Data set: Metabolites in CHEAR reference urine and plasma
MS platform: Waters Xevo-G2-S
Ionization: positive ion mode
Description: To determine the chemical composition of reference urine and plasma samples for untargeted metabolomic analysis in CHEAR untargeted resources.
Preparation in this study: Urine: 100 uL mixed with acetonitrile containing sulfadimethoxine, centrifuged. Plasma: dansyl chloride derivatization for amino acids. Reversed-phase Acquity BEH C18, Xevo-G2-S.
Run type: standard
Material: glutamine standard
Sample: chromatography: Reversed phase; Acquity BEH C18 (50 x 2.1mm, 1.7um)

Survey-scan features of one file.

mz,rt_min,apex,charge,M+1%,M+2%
280.098,8.72,2.1e2,-,-,-
256.021,8.72,1.8e2,-,-,-
556.112,8.74,4.6e2,-,-,-
538.249,8.74,2.3e2,-,-,-
1177.540,8.74,1.6e2,-,-,-
1156.513,8.74,1.6e2,-,-,-
298.136,8.74,1.3e2,-,-,-
557.061,8.74,9.2e1,-,-,-
1136.530,8.74,9.0e1,-,-,-
1135.472,8.76,2.1e2,-,-,-
556.427,8.76,1.3e2,-,-,-
301.069,8.76,1.1e2,-,-,-
190.043,8.76,8.3e1,-,-,-
579.280,8.77,8.3e2,-,-,-
575.775,8.77,4.1e2,-,-,-
1177.513,8.77,3.6e2,-,-,-
1133.576,8.77,2.4e2,-,-,-
279.072,8.77,1.9e2,-,-,-
583.230,8.77,1.3e2,-,-,-
1155.476,8.77,1.1e2,-,-,-
594.206,8.79,2.7e2,-,-,-
155.073,8.79,2.6e2,-,-,-
1135.586,8.79,1.2e2,-,-,-
1134.555,8.81,4.5e2,-,-,-
256.013,8.81,2.2e2,-,-,-
157.091,8.81,1.7e2,-,-,-
1150.529,8.81,1.5e2,-,-,-
280.108,8.81,1.2e2,-,-,-
555.940,8.81,9.5e1,-,-,-
274.035,8.82,3.8e2,-,-,-
425.182,8.82,3.5e2,-,-,-
1155.526,8.82,2.0e2,-,-,-
398.201,8.82,8.9e1,-,-,-
257.005,8.84,6.4e2,-,-,-
1114.542,8.84,4.5e2,-,-,-
154.073,8.84,2.2e2,-,-,-
1133.445,8.84,1.3e2,-,-,-
103.054,8.84,1.0e2,-,-,-
1133.401,8.84,7.5e1,-,-,-
297.615,8.86,1.4e3,-,-,-
279.096,8.86,1.0e3,-,-,-
559.282,8.86,7.1e2,-,-,-
1113.489,8.86,6.0e2,-,-,-
1114.567,8.86,4.9e2,-,-,-
154.067,8.86,4.5e2,-,-,-
257.018,8.86,3.6e2,-,-,-
595.235,8.86,2.7e2,-,-,-
1135.518,8.86,2.3e2,-,-,-
594.190,8.86,1.7e2,-,-,-
601.252,8.86,1.6e2,-,-,-
1113.458,8.86,1.4e2,-,-,-
192.041,8.86,6.3e1,-,-,-
1133.561,8.88,5.9e2,-,-,-
556.124,8.88,4.8e2,-,-,-
279.087,8.88,4.6e2,-,-,-
594.218,8.88,3.7e2,-,-,-
580.246,8.88,2.7e2,-,-,-
559.310,8.88,1.8e2,-,-,-
519.326,8.88,1.7e2,-,-,-
125.985,8.88,8.8e1,-,-,-
269.989,8.90,6.1e2,1,17,-
575.243,8.90,5.1e2,2,85,-
298.112,8.90,4.3e2,-,-,-
556.101,8.90,2.9e2,-,-,-
538.261,8.90,2.6e2,-,-,-
278.641,8.90,2.3e2,-,-,-
1133.590,8.90,1.4e2,-,-,-
192.053,8.90,5.4e1,-,-,-
254.996,8.91,5.9e2,-,-,-
1112.459,8.91,5.3e2,-,-,-
297.598,8.91,4.3e2,-,-,-
1111.414,8.91,3.1e2,1,71,-
1178.489,8.91,2.6e2,-,-,-
1164.468,8.91,1.6e2,-,-,-
335.120,8.91,1.3e2,-,-,-
556.397,8.91,1.3e2,-,-,-
1178.531,8.91,1.2e2,1,58,-
627.292,8.91,1.1e2,-,-,-
102.031,8.91,1.0e2,-,-,-
556.178,8.93,1.3e3,-,-,-
298.123,8.93,4.5e2,-,-,-
154.064,8.93,2.6e2,-,-,-
136.077,8.93,1.9e2,-,-,-
556.415,8.93,1.4e2,-,-,-
556.493,8.93,1.3e2,-,-,-
580.295,8.93,1.2e2,-,-,-
120.076,8.93,9.0e1,-,-,-
1111.252,8.93,6.6e1,-,-,-
157.085,8.95,1.0e2,-,-,-
271.975,8.95,9.9e1,-,-,-
594.228,8.96,5.6e2,1,28,-
425.174,8.96,3.5e2,-,-,-
575.269,8.96,2.6e2,2,65,-
557.151,8.96,2.4e2,-,-,-
578.162,8.96,2.4e2,-,-,-
1149.525,8.96,2.2e2,-,-,-
398.185,8.96,2.2e2,-,-,-
1155.497,8.96,2.2e2,1,62,-
556.378,8.96,2.0e2,-,-,-
425.158,8.96,1.9e2,-,-,-
397.153,8.96,1.8e2,-,-,-
278.655,8.96,1.5e2,-,-,-
1178.440,8.96,1.2e2,-,-,-
592.269,8.96,1.1e2,-,-,-
1174.965,8.96,9.5e1,-,-,-
1115.546,8.96,9.4e1,-,-,-
557.072,8.96,8.5e1,-,-,-
1177.468,8.98,3.2e2,-,-,-
271.986,8.98,2.5e2,-,-,-
555.991,8.98,1.1e2,-,-,-
1175.484,8.98,5.0e1,-,-,-
191.051,9.00,3.8e2,-,-,-
172.106,9.00,2.4e2,-,-,-
172.119,9.00,1.4e2,-,-,-
278.118,9.00,1.2e2,-,-,-
1133.510,9.02,9.5e2,-,-,-
557.184,9.02,8.0e2,-,-,-
559.292,9.02,6.5e2,-,-,-
556.352,9.02,5.4e2,-,-,-
1112.433,9.02,3.1e2,1,31,-
556.081,9.02,2.1e2,-,-,-
155.072,9.02,1.6e2,-,-,-
1149.543,9.02,1.6e2,-,-,-
191.039,9.02,1.3e2,-,-,-
1165.456,9.02,1.3e2,-,-,-
558.178,9.02,1.1e2,-,-,-
1135.462,9.02,9.5e1,-,-,-
1114.610,9.04,2.5e2,-,-,-
1155.474,9.04,2.4e2,-,-,-
256.996,9.04,1.5e2,-,-,-
583.228,9.04,1.4e2,-,-,-
519.323,9.04,1.2e2,-,-,-
1178.512,9.04,1.0e2,-,-,-
269.998,9.05,8.0e2,-,-,-
600.259,9.05,4.3e2,1,28,-
425.190,9.05,2.3e2,-,-,-
600.208,9.05,2.2e2,-,-,-
278.638,9.05,1.9e2,-,-,-
1135.554,9.05,1.8e2,-,-,-
199.176,9.05,1.7e2,-,-,-
559.317,9.05,1.7e2,-,-,-
1111.323,9.05,1.4e2,1,41,-
171.101,9.05,8.9e1,-,-,-
279.110,9.07,2.8e2,-,-,-
154.071,9.07,2.4e2,-,-,-
557.357,9.07,2.3e2,-,-,-
271.010,9.07,2.1e2,-,-,-
579.205,9.07,2.0e2,-,-,-
1135.499,9.07,2.0e2,-,-,-
426.181,9.07,1.7e2,-,-,-
1164.456,9.07,1.6e2,-,-,-
280.096,9.07,1.5e2,-,-,-
556.049,9.07,1.5e2,-,-,-
97.993,9.07,8.4e1,-,-,-
557.109,9.09,2.4e2,-,-,-
1134.477,9.09,2.4e2,-,-,-
1111.381,9.09,2.2e2,-,-,-
1134.598,9.09,8.6e1,-,-,-
257.003,9.10,4.0e2,-,-,-
575.214,9.10,1.3e2,-,-,-
1111.305,9.10,1.1e2,-,-,-
271.028,9.12,9.8e2,-,-,-
559.273,9.12,4.8e2,-,-,-
90.525,9.12,2.8e2,-,-,-
1149.529,9.14,2.4e2,-,-,-
397.204,9.14,1.2e2,-,-,-
578.146,9.14,1.1e2,-,-,-
1115.576,9.14,7.3e1,-,-,-
556.368,9.16,2.4e2,-,-,-
1149.501,9.16,2.2e2,-,-,-
271.976,9.16,1.9e2,-,-,-
601.235,9.16,1.8e2,-,-,-
556.012,9.16,9.3e1,-,-,-
852.873,9.16,7.8e1,-,-,-
595.191,9.16,5.3e1,-,-,-
154.065,9.18,4.8e2,-,-,-
1177.505,9.18,1.7e2,-,-,-
1171.496,9.18,8.2e1,-,-,-
556.156,9.19,7.0e2,-,-,-
425.167,9.19,3.1e2,-,-,-
538.284,9.19,2.4e2,-,-,-
256.013,9.19,1.6e2,-,-,-
1112.659,9.19,1.5e2,-,-,-
575.770,9.19,1.2e2,-,-,-
1151.508,9.19,1.0e2,-,-,-
465.182,9.19,9.8e1,-,-,-
298.611,9.19,9.7e1,-,-,-
1113.580,9.23,1.2e3,-,-,-
556.126,9.23,5.3e2,-,-,-
191.054,9.23,3.5e2,-,-,-
271.993,9.23,2.8e2,-,-,-
269.966,9.23,2.7e2,-,-,-
257.021,9.23,2.3e2,-,-,-
580.231,9.23,2.2e2,-,-,-
1156.528,9.23,1.9e2,-,-,-
555.963,9.23,1.7e2,-,-,-
1136.522,9.23,1.7e2,-,-,-
595.219,9.23,1.5e2,-,-,-
558.204,9.23,1.5e2,-,-,-
595.246,9.23,1.2e2,-,-,-
519.334,9.23,1.2e2,-,-,-
398.193,9.23,9.0e1,-,-,-
1111.720,9.23,8.4e1,-,-,-
1113.494,9.25,5.6e2,1,23,-
556.138,9.25,5.6e2,-,-,-
397.203,9.25,3.0e2,-,-,-
1149.487,9.25,2.3e2,-,-,-
1155.448,9.25,1.5e2,-,-,-
582.734,9.25,1.1e2,-,-,-
558.253,9.26,1.1e3,-,-,-
397.179,9.26,4.3e2,-,-,-
559.305,9.26,3.5e2,-,-,-
578.184,9.26,3.2e2,-,-,-
425.184,9.26,2.8e2,-,-,-
279.118,9.26,2.6e2,-,-,-
575.740,9.26,2.4e2,-,-,-
125.988,9.26,1.4e2,-,-,-
575.282,9.26,1.1e2,-,-,-
128.067,9.26,9.4e1,-,-,-
594.227,9.28,5.6e2,-,-,-
256.997,9.28,3.0e2,-,-,-
1177.529,9.28,1.9e2,-,-,-
576.256,9.28,1.5e2,-,-,-
1133.431,9.28,1.2e2,-,-,-
297.584,9.30,1.4e2,-,-,-
1156.553,9.30,1.2e2,-,-,-
1112.408,9.30,9.9e1,-,-,-
556.181,9.32,1.1e3,1,34,13
273.038,9.32,7.9e2,-,-,-
193.046,9.32,9.2e1,-,-,-
1178.416,9.32,7.2e1,-,-,-
559.277,9.33,6.5e2,-,-,-
1112.464,9.33,6.4e2,-,-,-
600.228,9.33,4.1e2,-,-,-
274.037,9.33,3.1e2,-,-,-
1150.520,9.33,2.2e2,-,-,-
278.652,9.33,1.5e2,-,-,-
575.713,9.33,1.3e2,-,-,-
136.081,9.33,1.3e2,-,-,-
601.255,9.33,1.1e2,-,-,-
557.056,9.33,7.4e1,-,-,-
257.010,9.35,5.1e2,-,-,-
594.236,9.35,4.0e2,-,-,-
269.983,9.35,3.1e2,-,-,-
1134.570,9.35,3.0e2,-,-,-
557.135,9.35,2.2e2,-,-,-
273.011,9.35,1.2e2,-,-,-
1111.479,9.37,1.5e3,-,-,-
1133.545,9.37,7.0e2,-,-,-
397.188,9.37,4.0e2,-,-,-
1155.502,9.37,3.7e2,-,-,-
556.362,9.37,3.6e2,-,-,-
1133.466,9.37,3.5e2,-,-,-
154.064,9.37,3.5e2,-,-,-
1114.511,9.37,1.8e2,-,-,-
1165.451,9.37,9.4e1,-,-,-
592.284,9.37,5.6e1,-,-,-
557.205,9.39,7.4e2,-,-,-
1134.526,9.39,4.6e2,1,39,-
397.175,9.39,3.2e2,-,-,-
600.263,9.39,2.6e2,-,-,-
594.254,9.39,2.3e2,-,-,-
510.270,9.39,1.8e2,-,-,-
1149.532,9.39,1.6e2,-,-,-
559.245,9.39,1.5e2,-,-,-
156.081,9.39,1.2e2,-,-,-
1149.431,9.39,7.6e1,-,-,-
297.616,9.40,1.4e3,-,-,-
578.219,9.40,1.0e3,-,-,-
1112.621,9.40,7.1e2,-,-,-
556.114,9.40,4.6e2,-,-,-
557.158,9.40,3.7e2,-,-,-
594.203,9.40,3.1e2,-,-,-
575.741,9.40,2.8e2,-,-,-
538.251,9.40,2.7e2,-,-,-
1135.555,9.40,2.3e2,-,-,-
298.098,9.40,2.2e2,-,-,-
558.198,9.40,2.1e2,-,-,-
1155.522,9.40,2.0e2,-,-,-
1178.503,9.40,1.5e2,-,-,-
279.127,9.40,1.1e2,-,-,-
172.112,9.42,3.7e2,-,-,-
579.297,9.42,2.8e2,1,55,-
81.519,9.42,1.8e2,-,-,-
1178.527,9.42,1.3e2,-,-,-
274.027,9.44,2.3e2,-,-,-
601.250,9.44,1.6e2,-,-,-
1112.480,9.46,5.4e2,-,-,-
271.999,9.46,4.3e2,-,-,-
256.997,9.46,1.9e2,-,-,-
273.017,9.46,1.8e2,-,-,-
594.225,9.47,3.6e2,-,-,-
575.259,9.47,3.5e2,-,-,-
580.256,9.47,3.1e2,-,-,-
193.040,9.47,1.2e2,-,-,-
555.972,9.47,8.5e1,-,-,-
1151.502,9.47,6.8e1,-,-,-
270.079,9.49,2.3e2,-,-,-
90.530,9.49,2.1e2,-,-,-
279.115,9.49,2.1e2,-,-,-
578.158,9.49,1.9e2,-,-,-
156.075,9.49,1.6e2,-,-,-
172.100,9.49,1.5e2,-,-,-
162.021,9.49,5.0e1,-,-,-
155.069,9.51,1.2e2,-,-,-
538.238,9.53,1.0e2,-,-,-
81.521,9.54,1.9e2,-,-,-
581.265,9.54,1.1e2,-,-,-
172.115,9.56,3.3e2,-,-,-
600.214,9.56,2.4e2,-,-,-
557.364,9.56,1.4e2,-,-,-
256.026,9.56,8.2e1,-,-,-
558.246,9.58,9.1e2,-,-,-
1133.567,9.58,4.4e2,-,-,-
1134.504,9.58,4.2e2,-,-,-
557.121,9.58,2.3e2,-,-,-
1156.484,9.58,2.1e2,-,-,-
1134.592,9.58,1.7e2,-,-,-
1135.574,9.58,1.6e2,-,-,-
398.194,9.58,1.6e2,-,-,-
393.212,9.58,1.5e2,-,-,-
1135.492,9.58,9.8e1,-,-,-
336.193,9.58,9.2e1,-,-,-
575.234,9.60,2.5e2,2,112,-
149.022,9.60,8.5e1,-,-,-
1112.491,9.61,1.4e3,-,-,-
270.003,9.61,8.3e2,-,-,-
397.177,9.61,3.1e2,-,-,-
1111.418,9.61,2.6e2,-,-,-
594.252,9.61,2.5e2,-,-,-
157.084,9.61,1.3e2,-,-,-
1113.597,9.63,9.8e2,-,-,-
556.067,9.63,2.3e2,-,-,-
280.095,9.63,2.2e2,-,-,-
556.364,9.63,2.1e2,-,-,-
274.041,9.63,1.9e2,-,-,-
256.013,9.63,1.9e2,-,-,-
398.182,9.63,1.5e2,-,-,-
1149.524,9.63,1.3e2,-,-,-
255.637,9.63,9.4e1,-,-,-
557.212,9.65,8.4e2,1,35,-
1111.468,9.65,8.1e2,-,-,-
425.191,9.65,2.9e2,-,-,-
1135.535,9.65,2.1e2,-,-,-
125.985,9.65,1.5e2,-,-,-
1150.460,9.65,8.6e1,-,-,-
510.278,9.65,8.3e1,-,-,-
595.231,9.65,8.1e1,-,-,-
578.174,9.67,2.6e2,-,-,-
557.150,9.67,2.6e2,-,-,-
1150.520,9.67,2.1e2,-,-,-
269.970,9.67,2.1e2,-,-,-
556.041,9.67,1.6e2,-,-,-
582.715,9.67,1.3e2,2,81,-
555.932,9.67,8.2e1,-,-,-
279.093,9.68,8.1e2,-,-,-
191.056,9.68,2.5e2,-,-,-
283.102,9.68,1.0e2,-,-,-
425.177,9.70,5.6e2,-,-,-
271.021,9.70,3.8e2,-,-,-
575.747,9.70,2.5e2,-,-,-
99.534,9.70,1.6e2,-,-,-
1111.446,9.72,6.2e2,-,-,-
557.190,9.72,5.2e2,-,-,-
297.595,9.72,3.7e2,-,-,-
595.237,9.72,3.3e2,-,-,-
575.770,9.72,3.2e2,-,-,-
1114.496,9.72,2.6e2,-,-,-
601.226,9.72,2.2e2,-,-,-
555.998,9.72,2.1e2,-,-,-
580.287,9.72,2.0e2,-,-,-
1149.434,9.72,1.8e2,-,-,-
115.055,9.72,1.5e2,-,-,-
278.112,9.72,1.1e2,-,-,-
270.997,9.72,1.0e2,-,-,-
557.058,9.72,8.6e1,-,-,-
558.141,9.72,5.5e1,-,-,-
1112.615,9.74,9.5e2,-,-,-
559.273,9.74,6.7e2,-,-,-
1134.550,9.74,4.7e2,-,-,-
256.017,9.74,2.5e2,-,-,-
271.011,9.74,1.9e2,-,-,-
1177.434,9.74,1.5e2,-,-,-
575.244,9.75,4.5e2,1,53,-
556.119,9.75,3.2e2,-,-,-
425.202,9.75,1.9e2,-,-,-
579.197,9.75,1.5e2,-,-,-
280.088,9.75,1.5e2,-,-,-
581.261,9.75,1.0e2,-,-,-
102.034,9.75,9.9e1,-,-,-
1150.496,9.77,2.7e2,-,-,-
269.948,9.77,1.1e2,-,-,-
297.608,9.79,8.6e2,-,-,-
594.208,9.79,3.2e2,-,-,-
279.081,9.79,2.9e2,-,-,-
257.016,9.79,2.8e2,-,-,-
1114.640,9.79,1.8e2,-,-,-
1177.471,9.79,1.6e2,-,-,-
600.202,9.79,1.5e2,-,-,-
579.283,9.81,9.0e2,-,-,-
